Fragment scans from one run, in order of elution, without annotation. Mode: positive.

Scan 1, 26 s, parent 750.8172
750.8166; 100
292.8766; 49
570.8354; 45
472.8590; 38
554.8615; 30
652.8378; 27
316.9196; 21
456.8850; 13
234.9180; 12
496.9019; 10
332.8907; 10
594.8801; 9
488.8387; 9
308.8486; 8

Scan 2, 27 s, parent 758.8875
758.8864; 100
578.9027; 51
480.9253; 35
316.9205; 34
660.9094; 22
300.9469; 21
496.9026; 19
562.9302; 15
398.9238; 13
218.9435; 13
594.8810; 13
234.9178; 9
136.9407; 7
414.8990; 7

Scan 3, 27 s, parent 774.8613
774.8589; 100
316.9209; 48
594.8801; 47
496.9023; 43
578.9007; 35
676.8792; 34
480.9289; 19
398.9251; 16
414.9001; 15
234.9190; 14
332.8942; 13
218.9441; 13
300.9459; 11
512.8732; 9

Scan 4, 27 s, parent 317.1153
136.9404; 100
218.9442; 48
234.9187; 23
317.1159; 19

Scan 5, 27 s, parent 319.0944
319.0968; 100
138.9384; 49
136.9405; 34
220.9419; 26
236.9159; 19
218.9438; 13
274.9104; 7
234.9172; 4
94.9308; 4
220.9040; 3
122.9238; 2

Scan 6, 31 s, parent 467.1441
467.1503; 100
414.3005; 18
450.3214; 13
432.3162; 8
450.1592; 7
406.9608; 5
394.0891; 5
369.1714; 4
409.1589; 3
393.0897; 3
409.1751; 2
321.2528; 2
449.1556; 2
177.1298; 2

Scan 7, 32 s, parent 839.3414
453.1680; 100
425.1369; 54
839.3422; 13

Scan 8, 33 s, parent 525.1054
111.0931; 100
427.1379; 84
425.1392; 56
525.1129; 15
463.0921; 10
426.1475; 7
463.1150; 6
490.3823; 5
360.9760; 5

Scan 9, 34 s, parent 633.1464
453.1669; 100
633.1501; 11

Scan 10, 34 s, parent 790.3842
387.1797; 100
404.2082; 74
790.3823; 40
605.5531; 18
454.1714; 9
267.1243; 8
453.1636; 7
105.0710; 4

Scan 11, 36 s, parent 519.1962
437.1924; 100
519.1954; 17

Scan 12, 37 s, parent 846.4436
415.2108; 100
432.2376; 54
846.4413; 20
119.0858; 13
281.1389; 12
135.0806; 5
397.2011; 4

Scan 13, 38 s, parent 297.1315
133.0654; 100
297.1357; 59
149.0239; 33
150.0271; 32
280.1637; 12
279.1243; 10
105.0712; 8
206.0864; 8
279.2447; 5

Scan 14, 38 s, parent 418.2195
418.2163; 100
120.0896; 41
119.0857; 39
121.0925; 13
135.0802; 6
401.1877; 5
136.0835; 4
133.0649; 2
122.0954; 2
137.0875; 2
283.1435; 2

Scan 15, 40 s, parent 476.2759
459.2198; 100
119.0868; 92
417.2210; 56
59.0641; 53
441.2079; 51
459.2576; 46
281.2475; 39
297.1372; 19
415.2078; 18
133.0647; 17
307.1357; 17
441.3712; 16
459.2940; 15
135.0811; 14

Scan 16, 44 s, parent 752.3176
438.1985; 100
437.1938; 71
337.1009; 19
338.1086; 19
454.1732; 11
337.2391; 5
338.2397; 4

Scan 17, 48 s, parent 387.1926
387.1946; 100
331.1310; 93
175.0145; 29
370.1860; 28
314.1245; 17
275.0683; 9
313.1215; 5
231.0779; 5

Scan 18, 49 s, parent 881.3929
467.1837; 100
881.3835; 28
453.1667; 18

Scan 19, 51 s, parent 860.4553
429.2278; 100
446.2559; 72
860.4562; 34
415.2126; 23
432.2362; 9
119.0857; 9
454.1764; 9
437.1915; 6
453.1657; 5
438.1953; 5

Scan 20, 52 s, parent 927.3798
513.1815; 100
927.3802; 97
867.3623; 59
453.1612; 23

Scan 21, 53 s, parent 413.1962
413.1927; 100
133.0652; 73
279.1237; 71
263.1276; 29
395.1832; 8
119.0847; 6
129.0509; 5
395.2050; 4
115.0791; 3
135.0793; 3
105.0719; 3

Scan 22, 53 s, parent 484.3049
484.3001; 100
88.1135; 35
431.3502; 26
449.3613; 18
467.3705; 17
403.3584; 13
413.3448; 13
389.3403; 3
467.3342; 2
371.3311; 2
277.2208; 2
449.3169; 2
263.1364; 1
283.1683; 1

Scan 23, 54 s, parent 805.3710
437.1939; 100
805.3695; 45
391.1758; 14

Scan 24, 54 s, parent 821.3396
437.1933; 100
407.1829; 78
453.1653; 42

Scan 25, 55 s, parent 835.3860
437.1931; 100
835.3909; 99
421.2068; 80
420.1886; 7

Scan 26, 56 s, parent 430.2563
430.2581; 100
133.0643; 65
251.1275; 53
413.1971; 39
88.1137; 23
279.1232; 20
385.2034; 10
263.1265; 8
119.0861; 6
395.1786; 4
134.1077; 3
133.1006; 3

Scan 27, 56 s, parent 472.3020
88.1123; 100
455.3392; 29
427.2206; 27
119.0867; 25
419.3464; 18
427.2085; 18
427.1985; 16
74.0977; 14
454.3443; 13
437.3217; 13
437.2270; 11
153.0894; 9
303.1440; 9
59.0630; 8

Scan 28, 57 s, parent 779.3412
437.1933; 100
365.1375; 71
779.3414; 36

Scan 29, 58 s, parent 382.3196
365.2887; 100
239.1478; 29
346.0153; 18
89.0603; 8
133.0873; 6
215.1979; 6
177.1062; 6
323.2520; 5
322.1343; 5
347.2517; 4
195.1271; 4

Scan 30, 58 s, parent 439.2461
119.0849; 100
439.2457; 89
261.1117; 65
133.0644; 14
421.3252; 10
319.1480; 9
111.0421; 7
305.1722; 7
83.0510; 5

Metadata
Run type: pooled QC
Dataset: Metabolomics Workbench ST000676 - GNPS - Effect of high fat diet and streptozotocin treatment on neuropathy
